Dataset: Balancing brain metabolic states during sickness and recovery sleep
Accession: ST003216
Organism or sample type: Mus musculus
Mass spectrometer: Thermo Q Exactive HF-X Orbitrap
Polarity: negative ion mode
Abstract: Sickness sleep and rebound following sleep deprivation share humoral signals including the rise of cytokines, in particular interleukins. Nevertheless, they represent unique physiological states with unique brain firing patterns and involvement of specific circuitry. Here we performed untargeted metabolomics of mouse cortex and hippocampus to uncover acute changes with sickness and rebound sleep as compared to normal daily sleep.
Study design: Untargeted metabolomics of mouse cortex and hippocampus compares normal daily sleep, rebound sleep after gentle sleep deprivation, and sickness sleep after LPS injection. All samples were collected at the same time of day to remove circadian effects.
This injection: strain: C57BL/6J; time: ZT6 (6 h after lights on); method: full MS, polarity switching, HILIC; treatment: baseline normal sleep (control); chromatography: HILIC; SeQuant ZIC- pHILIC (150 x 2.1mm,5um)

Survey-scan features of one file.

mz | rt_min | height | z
545.8087 | 16.19 | 2.3e5 | -
674.7508 | 16.19 | 2.2e5 | -
790.7773 | 16.19 | 2.1e5 | -
556.7995 | 16.19 | 2.1e5 | -
696.7329 | 16.19 | 2.0e5 | -
178.9338 | 16.19 | 2.0e5 | -
314.8792 | 16.19 | 1.9e5 | -
534.8174 | 16.19 | 1.7e5 | -
644.7820 | 16.19 | 1.6e5 | -
691.8036 | 16.19 | 1.6e5 | -
812.7593 | 16.19 | 1.4e5 | -
560.7867 | 16.19 | 1.3e5 | -
212.9124 | 16.21 | 2.0e6 | -
592.8305 | 16.21 | 9.6e5 | -
454.8222 | 16.21 | 5.2e5 | -
424.8532 | 16.21 | 3.7e5 | -
340.8584 | 16.21 | 2.9e5 | -
435.8442 | 16.21 | 2.8e5 | -
394.8841 | 16.23 | 2.6e6 | -
652.7689 | 16.23 | 3.7e5 | -
647.8401 | 16.23 | 1.5e5 | -
78.9590 | 16.25 | 3.1e6 | -
143.1076 | 16.25 | 3.0e6 | -
570.8484 | 16.25 | 1.3e6 | 1
432.8400 | 16.25 | 1.2e6 | -
274.8869 | 16.25 | 9.1e5 | -
630.7866 | 16.25 | 5.1e5 | -
138.9413 | 16.25 | 3.7e5 | -
746.8135 | 16.25 | 3.0e5 | -
182.9310 | 16.25 | 2.0e5 | -
784.7694 | 16.25 | 1.8e5 | -
768.7949 | 16.25 | 1.8e5 | -
677.8091 | 16.25 | 1.6e5 | -
559.8570 | 16.25 | 1.5e5 | -
443.8312 | 16.25 | 1.4e5 | -
806.7515 | 16.25 | 1.4e5 | -
73.0294 | 16.27 | 1.9e6 | -
410.8582 | 16.27 | 1.4e6 | -
96.9695 | 16.27 | 1.1e6 | -
160.9492 | 16.27 | 1.0e6 | -
